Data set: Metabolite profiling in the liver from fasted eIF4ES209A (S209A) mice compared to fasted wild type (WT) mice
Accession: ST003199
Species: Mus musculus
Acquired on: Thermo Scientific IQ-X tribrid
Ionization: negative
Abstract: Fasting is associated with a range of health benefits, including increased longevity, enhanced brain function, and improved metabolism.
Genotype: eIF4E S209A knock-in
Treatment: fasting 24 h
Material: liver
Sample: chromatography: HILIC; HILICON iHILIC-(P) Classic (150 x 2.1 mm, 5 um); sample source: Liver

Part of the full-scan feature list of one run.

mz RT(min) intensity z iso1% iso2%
105.936 4.65 1.5e4 - - -
243.124 4.67 3.5e4 1 13 -
252.110 4.67 3.4e4 - - -
213.113 4.67 2.9e4 - - -
199.073 4.67 2.0e4 - - -
154.062 4.67 1.9e4 - - -
289.104 4.67 1.5e4 - - -
130.051 4.70 5.7e4 - - -
349.081 4.70 3.5e4 - - -
499.650 4.70 2.1e4 2 43 -
177.077 4.70 2.0e4 - - -
379.173 4.70 1.4e4 - - -
173.057 4.73 1.5e5 1 6 -
487.650 4.73 2.2e4 2 41 -
404.150 4.73 2.1e4 - - -
308.126 4.73 2.0e4 - - -
174.017 4.73 1.7e4 - - -
464.150 4.73 1.6e4 - - -
116.035 4.75 1.2e5 - - -
179.056 4.75 9.0e4 1 7 5
160.062 4.75 7.3e4 - - -
230.104 4.75 6.0e4 - - -
377.157 4.75 2.1e4 - - -
104.035 4.75 2.1e4 - - -
118.904 4.75 1.8e4 - - -
116.907 4.75 1.7e4 - - -
84.045 4.75 1.5e4 - - -
75.009 4.78 1.9e5 - - -
93.001 4.78 1.0e5 - - -
74.025 4.78 1.0e5 - - -
98.025 4.78 9.6e4 1 4 -
244.094 4.78 6.0e4 - - -
208.073 4.78 2.5e4 - - -
460.176 4.78 1.9e4 - - -
486.642 4.78 1.9e4 2 38 -
226.083 4.78 1.9e4 - - -
283.069 4.81 6.9e4 1 10 -
294.077 4.81 5.0e4 - - -
232.119 4.81 5.0e4 - - -
415.184 4.81 2.3e4 - - -
89.022 4.81 1.4e4 - - -
139.051 4.83 6.2e4 - - -
325.071 4.83 2.0e4 - - -
274.076 4.83 2.0e4 - - -
129.022 4.83 1.7e4 - - -
129.024 4.83 1.6e4 - - -
201.113 4.86 2.0e5 1 10 -
320.092 4.86 9.3e4 1 12 -
286.998 4.86 4.4e4 - - -
100.053 4.86 4.4e4 - - -
187.007 4.86 1.7e4 - - -
194.906 4.86 1.5e4 - - -
145.062 4.88 1.7e5 1 5 -
127.051 4.88 1.6e5 1 5 -
300.040 4.88 1.2e5 1 11 -
125.072 4.88 9.4e4 - - -
178.041 4.88 8.6e4 - - -
398.160 4.88 5.9e4 1 17 -
143.083 4.88 5.2e4 - - -
209.054 4.88 5.2e4 - - -
170.997 4.88 4.9e4 - - -
188.070 4.88 4.8e4 - - -
219.099 4.88 4.4e4 - - -
397.134 4.88 3.5e4 - - -
375.152 4.88 2.5e4 - - -
170.046 4.88 2.2e4 - - -
715.185 4.88 2.0e4 - - -
772.179 4.88 2.0e4 1 35 -
323.099 4.88 1.9e4 - - -
187.080 4.91 9.6e4 - - -
102.020 4.91 5.6e4 - - -
187.065 4.91 4.7e4 - - -
276.615 4.91 3.1e4 - - -
187.088 4.91 2.1e4 - - -
148.039 4.91 2.0e4 - - -
554.237 4.94 2.1e4 - - -
178.815 4.94 1.8e4 - - -
250.068 4.94 1.4e4 - - -
224.763 4.99 1.9e5 - - -
169.850 4.99 1.1e5 - - -
220.767 4.99 1.1e5 - - -
180.842 4.99 7.4e4 - - -
178.844 4.99 7.4e4 - - -
189.004 4.99 5.6e4 - - -
310.097 4.99 5.5e4 1 10 -
322.989 4.99 4.6e4 - - -
324.987 4.99 4.5e4 - - -
226.761 4.99 4.3e4 - - -
373.102 4.99 3.9e4 - - -
131.085 4.99 3.8e4 - - -
311.698 4.99 3.5e4 - - -
158.082 4.99 3.4e4 - - -
313.696 4.99 3.4e4 - - -
226.997 4.99 2.7e4 - - -
161.009 4.99 2.6e4 - - -
543.119 4.99 2.3e4 - - -
335.146 4.99 2.1e4 - - -
276.145 4.99 2.0e4 - - -
257.089 4.99 1.7e4 - - -
272.944 5.01 2.3e5 - - -
